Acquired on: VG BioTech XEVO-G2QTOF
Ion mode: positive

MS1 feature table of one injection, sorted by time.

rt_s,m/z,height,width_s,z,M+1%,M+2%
262,470.265,6.1e2,4,1,37,-
262,187.094,5.6e2,5,-,-,-
262,133.100,5.3e2,4,-,-,-
262,339.111,3.5e2,5,-,-,-
262,141.090,3.1e2,7,-,-,-
262,449.118,2.8e2,8,-,-,-
262,473.273,2.5e2,5,-,-,-
262,565.208,1.8e2,6,-,-,-
262,125.096,1.3e2,16,-,-,-
263,544.219,4.4e2,4,-,-,-
263,449.109,4.0e2,6,-,-,-
263,195.063,2.7e2,5,-,-,-
263,143.106,1.7e2,6,-,-,-
263,123.077,1.6e2,5,-,-,-
265,467.226,4.4e2,5,-,-,-
265,419.252,2.0e2,5,-,-,-
265,287.205,1.8e2,6,-,-,-
265,576.271,3.3e2,4,-,-,-
265,455.282,3.3e2,4,-,-,-
265,487.265,3.0e2,2,-,-,-
265,814.299,3.0e2,5,-,-,-
265,473.291,2.7e2,5,-,-,-
265,737.330,2.3e2,2,-,-,-
265,518.341,1.4e2,3,-,-,-
265,707.356,1.3e2,5,-,-,-
266,130.965,2.0e2,7,-,-,-
266,346.132,1.9e2,1,-,-,-
266,431.206,1.6e2,4,-,-,-
266,111.020,3.0e2,5,-,-,-
266,852.419,1.9e2,2,-,-,-
266,237.190,1.7e2,7,-,-,-
266,604.254,4.7e2,2,-,-,-
266,203.180,3.4e2,6,-,-,-
266,753.319,2.1e2,3,-,-,-
266,233.153,2.0e2,6,-,-,-
266,517.329,1.6e2,5,-,-,-
266,368.160,2.7e2,3,-,-,-
266,169.975,2.5e2,3,-,-,-
266,515.328,2.1e2,2,-,-,-
266,1191.559,1.9e2,2,-,-,-
266,405.272,1.7e2,13,-,-,-
267,163.036,2.3e2,8,-,-,-
267,333.116,2.0e2,3,-,-,-
267,611.308,2.0e2,2,-,-,-
267,345.239,1.8e2,3,-,-,-
267,603.351,1.6e2,2,-,-,-
267,147.116,1.6e2,2,-,-,-
267,933.264,1.6e2,2,-,-,-
267,210.158,1.5e2,4,-,-,-
267,607.285,7.6e2,2,-,-,-
267,253.179,4.2e2,2,-,-,-
267,479.302,2.8e2,2,-,-,-
267,588.269,2.6e2,8,-,-,-
267,169.979,2.5e2,3,-,-,-
267,372.205,1.4e2,2,-,-,-
267,433.238,1.3e2,1,-,-,-
267,371.206,5.1e2,3,-,-,-
267,158.004,4.0e2,27,-,-,-
267,455.272,3.9e2,2,-,-,-
267,1357.535,3.6e2,3,-,-,-
267,135.080,3.5e2,4,-,-,-
267,1018.384,2.9e2,1,1,45,-
267,237.183,2.8e2,10,-,-,-
267,130.966,2.8e2,5,-,-,-
267,441.309,2.8e2,2,-,-,-
267,409.160,2.3e2,1,-,-,-
267,475.302,1.4e2,3,-,-,-
268,209.150,6.9e2,3,-,-,-
268,607.265,3.9e2,8,-,-,-
268,307.139,3.7e2,4,-,-,-
268,421.270,3.7e2,8,-,-,-
268,423.285,2.0e2,9,-,-,-
268,844.301,1.9e2,2,-,-,-
268,143.040,1.5e2,1,-,-,-
268,679.384,1.4e2,3,-,-,-
268,1018.637,2.9e2,2,-,-,-
268,290.110,2.6e2,1,-,-,-
268,1357.184,1.6e2,3,3,144,-
268,109.028,1.4e2,7,-,-,-
268,251.166,1.4e2,3,-,-,-
268,439.282,3.5e2,5,-,-,-
268,539.254,2.5e2,4,-,-,-
268,624.301,2.3e2,3,-,-,-
268,141.092,2.0e2,5,-,-,-
268,1358.196,2.0e2,4,-,-,-
268,483.235,1.3e2,3,-,-,-
269,441.301,4.0e2,4,-,-,-
269,421.277,3.9e2,2,-,-,-
269,329.248,2.3e2,3,-,-,-
269,423.297,1.6e2,10,-,-,-
269,457.294,3.8e2,3,-,-,-
269,441.278,2.9e2,2,-,-,-
269,585.244,2.4e2,6,-,-,-
269,638.374,2.1e2,4,-,-,-
269,503.265,2.1e2,2,-,-,-
269,437.253,1.5e2,3,-,-,-
269,192.146,1.3e2,3,-,-,-
269,175.148,6.4e2,3,-,-,-
269,621.348,5.6e2,4,-,-,-
269,1018.401,2.4e2,3,-,-,-
